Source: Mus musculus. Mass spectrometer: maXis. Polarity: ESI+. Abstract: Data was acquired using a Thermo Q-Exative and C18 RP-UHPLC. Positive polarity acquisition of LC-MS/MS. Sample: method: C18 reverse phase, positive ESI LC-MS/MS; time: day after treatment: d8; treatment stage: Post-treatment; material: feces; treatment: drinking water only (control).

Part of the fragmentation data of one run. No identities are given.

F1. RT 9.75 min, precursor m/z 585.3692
# peak_mz | rel_int
585.3669 | 100
583.8591 | 5
117.0891 | 4
447.2700 | 4
389.2365 | 3
489.3044 | 3
549.3324 | 3
429.2703 | 3
373.2276 | 2
375.2236 | 2
526.3373 | 2
361.2031 | 2
578.1748 | 2
351.2123 | 2
491.2926 | 2
433.2617 | 2
331.1901 | 2

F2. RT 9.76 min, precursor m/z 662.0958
# peak_mz | rel_int
447.2747 | 100
490.2944 | 59
331.1971 | 58
389.2338 | 57
175.1282 | 57
659.4039 | 55
432.2484 | 51
351.2126 | 48
577.3446 | 46
563.3542 | 46
505.3140 | 44
461.2680 | 43
659.0773 | 42
609.3600 | 42
157.1170 | 40
621.3916 | 39
658.7423 | 39
377.2017 | 36
435.2420 | 35
417.2338 | 34
549.3387 | 34
117.0876 | 30

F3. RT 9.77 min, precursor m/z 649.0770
# peak_mz | rel_int
649.0758 | 100
447.2786 | 3
108.0830 | 2
623.3731 | 2
449.2560 | 2
551.3218 | 2
435.2448 | 2
380.2291 | 2
621.3859 | 2
439.2636 | 2
389.2388 | 2
433.2553 | 1
133.0852 | 1
419.2418 | 1
507.2919 | 1
439.7638 | 1
647.4033 | 1
117.0887 | 1
505.3167 | 1
387.2140 | 1
87.0456 | 1
372.2301 | 1

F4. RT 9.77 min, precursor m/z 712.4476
# peak_mz | rel_int
712.4460 | 100
663.7451 | 3
695.4277 | 3
497.8026 | 3
709.4354 | 3
663.4073 | 3
115.0712 | 2
490.2918 | 2
388.2279 | 2
681.4120 | 2
366.2119 | 2
391.2201 | 2
117.0882 | 2
389.2321 | 2
664.7468 | 2
709.7639 | 2
710.1996 | 2
483.2886 | 2
475.2845 | 2
172.1043 | 2
491.3010 | 2
477.2849 | 2

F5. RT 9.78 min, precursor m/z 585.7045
# peak_mz | rel_int
585.7041 | 100
389.2316 | 5
117.0877 | 5
433.2552 | 4
505.3186 | 4
447.2757 | 3
583.8756 | 3
403.2445 | 3
448.2829 | 3
467.2850 | 3
431.2735 | 3
431.7651 | 3
492.2953 | 2
380.2316 | 2
429.2729 | 2
445.2494 | 2
546.0052 | 2
158.9615 | 2
460.2795 | 2
551.2244 | 2
313.1877 | 2
375.2252 | 2

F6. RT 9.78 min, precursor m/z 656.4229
# peak_mz | rel_int
133.0839 | 100
117.0883 | 99
175.1279 | 96
374.2137 | 95
313.1877 | 85
403.2308 | 83
389.2356 | 79
319.1595 | 70
447.2782 | 68
490.2905 | 67
634.0712 | 67
634.4088 | 65
519.3085 | 60
433.2551 | 59
435.2444 | 57
654.0768 | 57
467.2924 | 51
548.8362 | 51
342.2092 | 49
432.7581 | 49
468.2732 | 48
634.7366 | 45

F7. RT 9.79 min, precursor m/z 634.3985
# peak_mz | rel_int
634.3976 | 100
631.6358 | 5
389.2371 | 4
632.1362 | 4
631.8875 | 3
359.2010 | 3
371.2241 | 3
388.2256 | 3
563.3548 | 2
631.3787 | 2
632.3770 | 2
505.3099 | 2
621.3948 | 2
108.0829 | 2
175.1257 | 2
157.1141 | 2
380.2274 | 2
117.0877 | 2
313.1862 | 2
438.7674 | 2
477.2805 | 2
186.1214 | 2

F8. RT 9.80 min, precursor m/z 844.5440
# peak_mz | rel_int
844.5439 | 100
790.1544 | 4
842.2230 | 4
790.4962 | 3
447.2742 | 3
563.3523 | 3
389.2314 | 3
791.1533 | 2
186.1186 | 2
680.4352 | 2
790.8139 | 2
313.1833 | 2
841.5455 | 2
841.8871 | 2
820.1763 | 2
448.2769 | 2
737.4689 | 2
621.3885 | 2
157.0941 | 2
197.1028 | 2
117.0880 | 2
390.2332 | 2

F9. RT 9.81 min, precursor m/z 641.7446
# peak_mz | rel_int
447.2708 | 100
505.3067 | 64
117.0895 | 59
449.2524 | 59
639.3833 | 56
468.2819 | 56
439.2611 | 54
410.2395 | 54
497.2925 | 53
381.2256 | 50
438.2632 | 49
563.3535 | 46
313.1848 | 46
389.2325 | 44
275.1345 | 43
331.1943 | 42
391.2149 | 42
380.2294 | 41
373.2150 | 38
380.7367 | 36
381.7193 | 36
99.0791 | 36

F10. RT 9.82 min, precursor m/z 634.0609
# peak_mz | rel_int
634.0607 | 100
447.2714 | 3
389.2318 | 3
631.3687 | 3
621.3908 | 2
331.1933 | 2
505.3078 | 2
388.2253 | 2
186.1177 | 2
463.2672 | 2
631.6302 | 2
99.0773 | 2
391.2081 | 2
632.1091 | 2
563.3486 | 2
438.2698 | 2
631.8810 | 2
405.2264 | 2
632.1439 | 2
475.2822 | 2
197.1049 | 2
175.1255 | 2

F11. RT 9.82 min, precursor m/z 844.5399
# peak_mz | rel_int
844.5399 | 100
790.4775 | 6
790.1545 | 5
447.2720 | 3
621.3863 | 2
505.3118 | 2
563.3506 | 2
175.1276 | 2
679.4252 | 2
186.1169 | 2
389.2358 | 2
737.4745 | 2
841.8745 | 2
790.8187 | 2
157.0958 | 1
564.3529 | 1
157.1168 | 1
841.5374 | 1
735.4401 | 1
842.1999 | 1
117.0854 | 1
842.5426 | 1

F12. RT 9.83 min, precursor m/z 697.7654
# peak_mz | rel_int
697.7651 | 100
117.0879 | 4
175.1267 | 2
695.4368 | 2
433.2600 | 2
419.2399 | 2
679.1593 | 2
389.2361 | 2
695.0964 | 2
679.4138 | 2
391.2095 | 1
477.2784 | 1
524.8282 | 1
173.1083 | 1
468.2735 | 1
491.2961 | 1
133.0822 | 1
643.7307 | 1
410.2389 | 1
549.3376 | 1
449.2556 | 1
115.0728 | 1

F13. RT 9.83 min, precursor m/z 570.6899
# peak_mz | rel_int
570.6899 | 100
389.2355 | 6
117.0873 | 3
496.2985 | 3
505.3136 | 3
447.2726 | 3
563.3524 | 3
273.1576 | 2
313.1872 | 2
564.3452 | 2
311.2679 | 2
509.2791 | 2
380.2314 | 2
255.1444 | 2
157.1185 | 2
87.0442 | 2
390.2419 | 2
184.8804 | 2
438.7805 | 2
556.3259 | 2

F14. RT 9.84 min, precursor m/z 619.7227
# peak_mz | rel_int
619.7191 | 100
175.1247 | 4
389.2300 | 4
108.0830 | 3
117.0890 | 3
563.3445 | 3
424.2499 | 2
409.7478 | 2
438.2656 | 2
447.2755 | 2
539.9843 | 2
313.1827 | 2
491.2921 | 2
233.1643 | 2
409.2440 | 2
151.0904 | 2
115.0722 | 2
133.0794 | 2
371.2242 | 2
99.0780 | 2
477.2753 | 2
380.2217 | 2

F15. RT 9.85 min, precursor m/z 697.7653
# peak_mz | rel_int
697.7654 | 100
491.2936 | 2
117.0867 | 2
359.2042 | 2
389.2367 | 1
115.0708 | 1
99.0785 | 1
433.2533 | 1
695.4188 | 1
133.0801 | 1
363.1779 | 1
367.2076 | 1
475.2840 | 1
175.1263 | 1
563.3439 | 1
505.3095 | 1
643.7322 | 1
621.3870 | 1
448.2705 | 1
512.3022 | 1
395.2274 | 1
447.2734 | 1

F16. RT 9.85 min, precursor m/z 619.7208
# peak_mz | rel_int
619.7197 | 100
389.2333 | 5
505.3045 | 3
447.2724 | 2
361.2047 | 2
424.2478 | 2
563.3537 | 2
395.7295 | 2
487.3005 | 2
157.1019 | 2
535.3226 | 2
313.1852 | 2
482.3000 | 2
175.1252 | 2
540.3328 | 2
616.8732 | 2
539.9823 | 2
511.3089 | 2
593.3582 | 2
405.2257 | 2
438.7656 | 2
594.3638 | 2

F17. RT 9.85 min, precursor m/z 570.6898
# peak_mz | rel_int
570.6894 | 100
447.2689 | 6
563.3503 | 4
467.2815 | 3
438.7632 | 3
380.2261 | 3
158.9650 | 2
496.3013 | 2
327.2135 | 2
556.0462 | 2
429.2567 | 2
416.2297 | 2
568.3765 | 2
115.0719 | 2
351.0959 | 2
438.2666 | 2

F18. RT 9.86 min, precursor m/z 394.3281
# peak_mz | rel_int
394.3290 | 100
134.0919 | 23
323.2453 | 6
322.2358 | 3
349.2195 | 2
206.1131 | 2
164.0808 | 2
135.0978 | 1
347.1772 | 1
150.0508 | 1
257.2625 | 1
306.3821 | 1
303.2150 | 1
136.9103 | 1
226.9406 | 1
236.0045 | 1
252.1687 | 1
364.2310 | 1
117.9375 | 1
175.9424 | 1
111.1389 | 1
370.6669 | 1

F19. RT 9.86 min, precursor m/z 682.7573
# peak_mz | rel_int
682.7556 | 100
634.3879 | 3
679.4169 | 2
446.2638 | 2
497.3048 | 2
108.0817 | 2
621.3880 | 2
432.2468 | 2
419.2422 | 2
482.2877 | 2
117.0907 | 2
197.1091 | 2
680.0750 | 2
646.1320 | 2
447.2690 | 2
255.1465 | 2
667.8925 | 2
99.0765 | 2
363.1795 | 2
463.2665 | 2
679.6464 | 2
177.1066 | 2

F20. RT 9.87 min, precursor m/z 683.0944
# peak_mz | rel_int
683.0941 | 100
115.0718 | 3
108.0831 | 3
403.2329 | 2
439.2544 | 2
117.0859 | 2
490.2845 | 2
461.2630 | 2
447.2759 | 2
197.1075 | 2
663.4333 | 2
347.1920 | 2
377.1974 | 2
89.0571 | 2
665.4099 | 2
424.2512 | 1
373.2191 | 1
157.1177 | 1
680.0951 | 1
634.3939 | 1
419.2401 | 1
563.3476 | 1

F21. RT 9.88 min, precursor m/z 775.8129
# peak_mz | rel_int
775.8135 | 100
773.4733 | 3
756.4643 | 3
361.2038 | 3
172.1093 | 2
727.1139 | 2
396.2278 | 2
593.3486 | 2
739.4430 | 2
197.1105 | 2
418.7376 | 2
477.2813 | 2
585.3362 | 2
585.8503 | 2
721.7872 | 2
175.1245 | 2
619.3794 | 2
435.2448 | 2
729.1116 | 2
738.4721 | 2
345.1962 | 2
194.1113 | 2

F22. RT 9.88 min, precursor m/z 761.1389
# peak_mz | rel_int
761.1386 | 100
712.4451 | 6
706.7660 | 3
758.1369 | 3
758.4645 | 3
133.0825 | 3
707.1049 | 3
534.8091 | 3
424.2447 | 2
447.2614 | 2
563.3322 | 2
565.3370 | 2
391.2123 | 2
432.2538 | 2
157.1180 | 2
491.2876 | 2
490.7875 | 2
319.1584 | 2
712.7740 | 2
194.1113 | 2
453.7836 | 2
712.1111 | 2

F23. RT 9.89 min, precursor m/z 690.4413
# peak_mz | rel_int
175.1273 | 100
389.2335 | 97
117.0873 | 84
367.2063 | 79
425.2462 | 79
447.2741 | 74
313.1875 | 72
363.1838 | 71
454.2655 | 68
570.3441 | 67
541.3224 | 66
599.3549 | 64
133.0822 | 63
173.0935 | 63
512.3026 | 63
396.2259 | 60
305.1457 | 60
409.2479 | 59
540.8208 | 55
621.3893 | 55
425.7462 | 53
563.3427 | 53

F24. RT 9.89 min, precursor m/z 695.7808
# peak_mz | rel_int
692.7559 | 100
693.0942 | 71
447.2683 | 65
692.4259 | 63
692.0930 | 56
483.2820 | 53
563.3468 | 52
505.3106 | 45
305.1451 | 39
679.4293 | 37
653.3865 | 37
175.1280 | 37
621.3863 | 34
331.1948 | 34
117.0883 | 34
373.2183 | 33
157.1169 | 33
367.2017 | 32
402.2379 | 31
133.0836 | 30
233.1645 | 30
409.2481 | 29

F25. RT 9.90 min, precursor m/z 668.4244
# peak_mz | rel_int
668.4246 | 100
447.2738 | 3
505.3184 | 2
108.0842 | 2
175.1277 | 2
477.2825 | 2
551.3290 | 2
395.2312 | 2
607.3740 | 2
410.7375 | 2
446.2677 | 2
666.4208 | 2
99.0797 | 2
115.0744 | 2
117.0879 | 2
637.3876 | 2
388.2331 | 2
491.2978 | 2
157.1178 | 2
563.3591 | 2
533.3298 | 1
405.2346 | 1

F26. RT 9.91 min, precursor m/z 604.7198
# peak_mz | rel_int
604.7175 | 100
487.3087 | 4
505.3132 | 3
87.0450 | 3
447.2744 | 2
467.8147 | 2
371.2243 | 2
402.7455 | 2
364.2128 | 2
491.2959 | 2
380.2243 | 2
549.3395 | 2
467.2966 | 2
517.3337 | 2
564.3594 | 2
565.3423 | 2
599.6735 | 2
389.2349 | 2
402.2405 | 2
344.2098 | 2

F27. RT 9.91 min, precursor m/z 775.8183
# peak_mz | rel_int
775.8203 | 100
732.1310 | 5
731.7869 | 4
721.7841 | 4
772.7916 | 3
731.4581 | 3
727.4478 | 3
99.0792 | 3
418.2409 | 3
463.2709 | 3
239.1356 | 3
157.1167 | 3
177.1104 | 2
534.3132 | 2
723.4677 | 2
344.2137 | 2
447.2526 | 2
232.1236 | 2
682.7670 | 2
446.2643 | 2
679.4398 | 2
357.2106 | 2

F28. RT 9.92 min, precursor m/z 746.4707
# peak_mz | rel_int
746.4706 | 100
697.4396 | 3
449.2514 | 3
698.1028 | 3
454.2692 | 3
446.2674 | 2
692.0984 | 2
391.2180 | 2
697.7672 | 2
133.0845 | 2
405.2312 | 2
651.4054 | 2
173.0926 | 2
744.4742 | 2
468.2808 | 2
117.0915 | 2
743.7919 | 2
692.4251 | 2
512.3066 | 2
483.7860 | 2
447.2717 | 2
725.4361 | 2

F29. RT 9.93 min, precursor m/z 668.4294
# peak_mz | rel_int
668.4297 | 100
621.4013 | 2
117.0901 | 2
447.2829 | 2
505.3213 | 2
389.2379 | 2
233.1688 | 2
563.3644 | 2
491.3044 | 2
175.1308 | 1
497.3116 | 1
313.1936 | 1
468.7870 | 1
433.2668 | 1
108.0828 | 1
665.4214 | 1
439.2663 | 1
449.2556 | 1
554.3458 | 1
419.2487 | 1
375.2244 | 1
535.3220 | 1

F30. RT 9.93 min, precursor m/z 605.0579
# peak_mz | rel_int
605.0568 | 100
447.2794 | 3
389.2391 | 3
433.2640 | 2
603.3904 | 2
505.3192 | 2
117.0901 | 2
563.3624 | 2
375.2275 | 2
491.3038 | 2
108.0852 | 2
402.2476 | 2
313.1926 | 2
448.2893 | 2
460.2833 | 2
599.8257 | 2
488.3103 | 1
438.2812 | 1
335.6985 | 1
561.3437 | 1
548.3343 | 1
409.2579 | 1
